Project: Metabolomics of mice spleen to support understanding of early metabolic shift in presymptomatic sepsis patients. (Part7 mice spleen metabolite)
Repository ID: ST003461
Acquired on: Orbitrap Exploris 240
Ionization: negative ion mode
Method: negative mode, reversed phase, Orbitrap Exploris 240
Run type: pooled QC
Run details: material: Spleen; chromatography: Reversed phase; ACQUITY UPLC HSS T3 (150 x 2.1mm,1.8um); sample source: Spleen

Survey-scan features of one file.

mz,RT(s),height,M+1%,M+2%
370.994,265,7.3e4,-,-
425.922,265,6.7e4,-,-
302.136,266,3.1e5,-,-
229.083,266,1.3e5,-,-
401.129,266,6.0e4,-,-
359.230,266,1.0e5,-,-
231.099,267,3.8e5,9,-
349.987,267,3.7e5,13,-
213.088,267,2.0e5,14,-
339.959,267,1.9e5,-,-
329.930,267,1.0e5,-,-
731.383,267,9.7e4,74,-
304.990,267,8.8e4,-,-
331.927,267,8.7e4,-,-
341.955,267,7.7e4,-,-
303.982,267,7.7e4,-,-
294.961,267,5.8e4,-,-
364.003,268,4.9e5,13,-
653.317,268,4.0e5,34,-
353.974,268,3.2e5,14,30
316.036,268,2.3e5,-,-
306.008,268,2.1e5,-,-
217.083,268,1.7e5,-,-
173.093,268,1.5e5,-,-
343.210,268,9.2e4,-,-
317.998,268,8.4e4,-,-
319.006,268,6.9e4,-,-
308.977,268,6.5e4,-,-
136.910,268,1.7e5,-,-
343.946,268,1.6e5,-,-
345.943,268,1.1e5,-,-
274.105,268,1.1e5,-,-
125.873,269,1.9e5,-,-
217.866,269,1.6e5,-,-
126.881,269,1.5e5,-,-
180.900,269,1.3e5,-,-
170.871,269,1.2e5,-,-
128.878,269,1.1e5,-,-
157.872,269,8.2e4,-,-
136.863,269,7.8e4,-,-
316.163,270,4.6e5,-,-
332.146,270,1.3e5,-,-
258.182,270,1.1e5,-,-
665.064,270,2.2e5,31,31
354.178,270,2.1e5,-,-
664.057,270,8.4e4,-,-
360.141,270,6.7e4,-,-
103.040,271,4.7e5,3,-
247.094,271,1.7e5,-,-
203.973,271,1.3e5,-,-
343.995,271,1.1e5,-,-
219.009,271,1.0e5,-,-
329.220,271,9.0e4,-,-
376.003,271,8.6e4,-,-
185.963,271,8.4e4,-,-
260.125,271,8.0e4,-,-
257.078,271,7.1e4,-,-
633.127,271,6.0e4,-,-
227.905,272,3.6e5,-,-
162.839,272,3.5e5,-,-
160.842,272,3.4e5,-,-
229.902,272,2.6e5,-,-
155.874,272,1.4e5,-,-
193.944,272,1.1e5,-,-
183.848,272,9.7e4,-,-
172.868,272,8.5e4,-,-
187.861,272,7.1e4,-,-
192.936,272,7.0e4,-,-
238.858,272,6.6e4,-,-
260.940,272,6.4e4,-,-
185.845,272,6.0e4,-,-
207.837,272,5.8e4,-,-
215.868,272,2.2e5,-,-
125.873,272,2.1e5,-,-
456.221,272,1.7e5,20,-
373.209,272,1.7e5,18,-
387.225,272,1.3e5,-,-
127.870,272,1.2e5,-,-
244.130,272,1.2e5,-,-
219.846,272,7.8e4,-,-
205.840,272,7.2e4,-,-
429.247,273,3.5e5,27,-
248.925,273,1.6e5,-,-
229.874,273,1.4e5,-,-
250.922,273,1.2e5,-,-
344.031,273,9.2e4,-,-
135.902,274,4.8e5,-,-
296.956,274,3.1e5,9,-
313.959,274,2.8e5,-,-
108.020,274,2.1e5,-,-
286.141,274,2.1e5,-,-
239.903,274,1.9e5,-,-
137.899,274,1.7e5,-,-
152.023,274,1.4e5,-,-
286.928,274,1.1e5,-,-
337.960,274,8.7e4,-,-
303.930,274,8.7e4,-,-
276.899,274,8.5e4,-,-
250.951,274,7.7e4,-,-
341.954,274,7.6e4,-,-
179.936,274,7.5e4,-,-
279.954,274,6.1e4,-,-
364.981,274,6.0e4,-,-
414.284,274,1.8e5,-,-
700.383,274,1.4e5,-,-
261.109,274,5.7e4,-,-
288.120,275,1.7e5,-,-
362.051,276,2.0e5,-,-
376.057,276,1.2e5,-,-
395.095,276,1.1e5,-,-
366.028,276,9.9e4,-,-
345.214,276,9.7e4,-,-
187.109,276,4.7e5,-,-
540.043,276,3.5e5,26,-
359.031,276,3.2e5,-,-
111.020,276,3.1e5,-,-
383.990,276,1.9e5,24,36
110.025,276,1.3e5,-,-
244.060,276,1.2e5,-,-
331.060,276,1.1e5,-,-
333.094,276,9.4e4,-,-
386.241,276,9.0e4,-,-
459.258,276,8.9e4,-,-
152.035,276,8.1e4,-,-
357.997,276,7.2e4,-,-
302.045,277,2.8e5,-,-
407.052,277,1.9e5,25,-
576.021,277,1.6e5,-,-
488.917,277,1.5e5,-,-
403.904,277,1.2e5,-,-
338.184,277,1.1e5,-,-
331.036,277,9.4e4,-,-
332.959,277,7.7e4,-,-
442.912,277,6.1e4,-,-
153.031,277,5.6e4,-,-
275.089,278,4.3e5,10,-
102.949,278,3.2e5,-,-
347.110,278,1.6e5,-,-
359.110,278,1.5e5,-,-
405.901,278,8.8e4,-,-
371.921,278,6.8e4,-,-
217.083,278,6.3e4,-,-
103.040,278,2.4e5,-,-
364.003,278,1.4e5,-,-
353.974,278,9.6e4,-,-
343.946,278,6.7e4,-,-
115.040,278,6.2e4,-,-
429.986,279,7.6e4,-,-
344.031,280,2.6e5,-,-
345.039,280,1.7e5,-,-
334.003,280,1.4e5,-,-
201.125,280,1.2e5,-,-
369.979,280,1.0e5,-,-
436.093,280,8.4e4,-,-
406.093,280,7.5e4,-,-
130.087,280,6.4e4,-,-
371.976,280,6.2e4,-,-
259.094,280,4.9e5,-,-
302.136,280,2.4e5,-,-
757.915,280,2.1e5,57,-
274.141,280,1.2e5,-,-
162.023,280,1.1e5,-,-
296.917,280,7.0e4,-,-
403.068,281,3.9e5,-,-
393.040,281,2.8e5,-,-
372.139,281,2.2e5,-,-
383.011,281,2.0e5,-,-
286.888,281,1.2e5,-,-
260.940,281,1.2e5,-,-
385.008,281,1.1e5,-,-
358.071,281,1.1e5,-,-
250.911,281,8.3e4,-,-
288.885,281,6.8e4,-,-
315.167,282,1.5e5,-,-
596.296,282,1.1e5,-,-
419.990,282,3.8e5,-,-
263.071,282,3.7e5,-,-
245.060,282,3.2e5,-,-
464.988,282,2.9e5,-,-
404.205,282,2.0e5,21,-
332.147,282,1.1e5,-,-
415.145,282,9.6e4,-,-
337.129,282,8.2e4,-,-
388.053,282,8.0e4,-,-
565.921,283,1.3e5,-,-
247.962,283,8.2e4,-,-
161.046,284,2.6e5,-,-
213.124,284,1.7e5,-,-
850.946,284,1.5e5,107,-
816.436,284,1.4e5,72,-
304.151,284,1.2e5,-,-
403.105,284,9.7e4,-,-
486.219,284,4.5e5,-,-
201.088,284,4.3e5,9,-
372.225,284,2.3e5,-,-
261.109,284,1.5e5,-,-
217.083,284,7.1e4,-,-
429.057,284,5.9e4,-,-
552.166,285,4.7e5,-,-
345.128,285,3.0e5,-,-
437.089,285,2.8e5,23,-
235.120,285,2.7e5,-,-
331.060,285,2.3e5,-,-
381.139,285,2.3e5,-,-
435.221,285,2.2e5,-,-
330.052,285,2.1e5,-,-
321.031,285,2.0e5,-,-
303.123,285,2.0e5,-,-
392.091,285,1.9e5,17,20
418.231,285,1.9e5,-,-
348.008,285,1.7e5,-,-
267.146,285,1.6e5,-,-
347.104,285,1.5e5,-,-
340.199,285,1.5e5,-,-
427.061,285,1.4e5,-,-
333.060,285,1.2e5,-,-
475.205,285,1.2e5,-,-
337.980,285,1.2e5,-,-
257.131,285,1.0e5,-,-
374.062,285,8.9e4,-,-
316.152,285,8.4e4,-,-
323.029,285,7.1e4,-,-
363.084,285,7.0e4,-,-
444.045,285,6.9e4,-,-
299.122,285,6.2e4,-,-
320.023,286,1.7e5,-,-
359.994,286,1.0e5,-,-
434.016,286,9.0e4,-,-
379.006,286,8.0e4,-,-
364.033,286,7.3e4,-,-
417.032,286,6.9e4,43,76
389.035,286,6.5e4,-,-
603.338,286,2.4e5,-,-
346.056,286,2.0e5,-,-
497.177,286,7.9e4,-,-
183.848,287,1.1e5,-,-
485.237,287,1.0e5,-,-
288.157,287,6.8e4,-,-
301.131,288,3.9e5,25,-
251.053,288,2.2e5,-,-
375.918,288,1.2e5,12,82
318.167,288,1.2e5,-,-
339.941,288,1.1e5,15,33
349.970,288,9.8e4,-,-
420.974,288,1.5e5,-,-
274.141,288,1.4e5,15,-
346.162,288,1.4e5,-,-
542.301,288,7.8e4,-,-
288.120,289,1.8e5,-,-
286.105,289,1.0e5,-,-
132.868,290,2.7e5,-,-
244.130,290,2.1e5,-,-
134.865,290,2.1e5,-,-
831.423,290,1.2e5,-,-
286.189,290,9.4e4,-,-
373.209,290,8.7e4,-,-
136.863,290,8.1e4,-,-
345.178,290,5.9e4,-,-
102.949,290,3.0e5,-,-
886.465,290,2.7e5,102,-
229.874,290,2.0e5,-,-
197.902,290,1.5e5,-,-
207.837,290,1.2e5,-,-
307.856,290,1.1e5,-,-
205.840,290,1.1e5,-,-
163.941,290,9.9e4,-,-
231.871,290,7.4e4,-,-
248.887,290,6.5e4,-,-
199.899,290,6.0e4,-,-
215.868,291,4.3e5,-,-
382.173,291,3.0e5,17,-
217.866,291,2.7e5,-,-
127.870,291,2.4e5,-,-
123.902,291,8.5e4,-,-
231.099,292,4.5e5,9,-
277.086,292,4.0e5,12,6
199.072,292,1.0e5,-,-
628.270,292,8.0e4,-,-
599.389,292,6.9e4,-,-
414.247,292,6.5e4,-,-
258.146,292,1.7e5,-,-
561.152,292,1.1e5,-,-
730.365,293,4.4e5,34,8
343.199,293,2.1e5,-,-
393.040,293,1.3e5,-,-
429.016,293,1.3e5,-,-
418.144,293,1.3e5,-,-
438.211,293,1.2e5,-,-
888.444,293,1.0e5,51,-
431.014,293,7.1e4,-,-
403.069,293,6.3e4,-,-
601.248,294,2.5e5,-,-
137.899,294,2.1e5,-,-
302.172,294,2.1e5,-,-
126.881,294,1.9e5,-,-
219.845,294,1.4e5,-,-
187.861,294,9.9e4,-,-
315.168,294,8.9e4,-,-
511.793,294,7.9e4,-,-
189.858,294,7.5e4,-,-
465.787,294,6.0e4,-,-
125.873,294,3.6e5,-,-
170.871,294,1.6e5,-,-
766.401,294,1.4e5,-,-
329.183,294,1.2e5,-,-
221.843,294,9.2e4,-,-
326.830,294,8.4e4,-,-
238.858,294,7.0e4,-,-
637.343,295,4.5e5,35,-
357.226,295,1.8e5,-,-
695.349,295,1.2e5,-,-
387.225,295,6.9e4,-,-
361.961,296,4.6e5,12,29
315.204,296,2.7e5,-,-
358.047,296,2.5e5,-,-
351.932,296,2.3e5,-,-
348.018,296,2.0e5,-,-
353.929,296,1.4e5,-,-
568.139,296,1.3e5,-,-
823.444,296,1.1e5,66,-
359.055,296,9.9e4,-,-
800.440,296,7.7e4,-,-
350.015,296,6.8e4,-,-
273.073,296,4.0e5,-,-
89.024,296,3.5e5,-,-
466.279,296,2.3e5,21,-
487.234,296,2.3e5,48,-
265.041,296,2.0e5,-,-
815.428,296,1.3e5,91,-
290.063,296,1.2e5,-,-
643.317,297,5.0e5,35,-
396.026,297,3.6e5,20,-
357.251,297,2.9e5,15,-
385.997,297,2.3e5,19,-
375.969,297,1.5e5,-,-
516.268,297,1.4e5,-,-
409.257,297,1.4e5,-,-
523.250,297,1.3e5,-,-
445.234,297,1.0e5,-,-
351.029,297,9.8e4,-,-
301.152,297,9.8e4,-,-
455.263,297,8.7e4,-,-
377.966,297,7.6e4,-,-
726.251,297,7.3e4,-,-
69.593,297,7.2e4,-,-
680.247,297,6.2e4,-,-
810.376,297,6.2e4,-,-
420.225,298,2.7e5,-,-
155.874,298,1.5e5,-,-
359.157,298,1.1e5,-,-
387.188,298,7.6e4,-,-
136.910,298,2.3e5,-,-
336.859,298,2.2e5,-,-
180.900,298,2.0e5,-,-
718.425,298,1.8e5,72,-
211.918,298,9.2e4,-,-
237.934,298,7.1e4,-,-
695.421,299,3.0e5,83,-
723.932,299,2.4e5,71,-
766.386,299,1.4e5,49,-
366.215,299,9.0e4,-,-
746.935,299,8.6e4,87,-
908.962,299,7.6e4,-,-
371.981,300,2.7e5,-,-
326.984,300,2.6e5,-,-
337.012,300,2.5e5,-,-
361.953,300,1.8e5,22,63
351.081,300,1.7e5,-,-
251.053,300,1.5e5,-,-
372.139,300,1.2e5,-,-
373.978,300,8.6e4,-,-
353.057,300,6.6e4,-,-
258.146,300,4.9e5,11,-
334.081,300,3.0e5,-,-
502.174,300,2.7e5,-,-
325.989,300,2.6e5,-,-
439.220,300,2.4e5,-,-
338.015,300,2.2e5,-,-
327.987,300,2.0e5,36,-
528.110,300,2.0e5,-,-
524.285,300,1.7e5,-,-
326.997,300,1.3e5,-,-
291.021,300,1.3e5,-,-
301.050,300,1.3e5,-,-
431.182,300,1.2e5,-,-
288.157,300,1.1e5,-,-
259.070,300,8.2e4,-,-
290.013,300,8.0e4,-,-
434.085,300,7.4e4,-,-
317.093,300,7.4e4,-,-
244.130,301,4.4e5,-,-
102.949,301,3.2e5,-,-
280.107,301,2.7e5,-,-
290.136,301,2.3e5,-,-
300.042,301,2.0e5,-,-
386.113,301,1.3e5,-,-
496.242,301,1.2e5,-,-
354.176,301,9.4e4,-,-
374.012,301,9.4e4,-,-
400.231,301,7.5e4,-,-
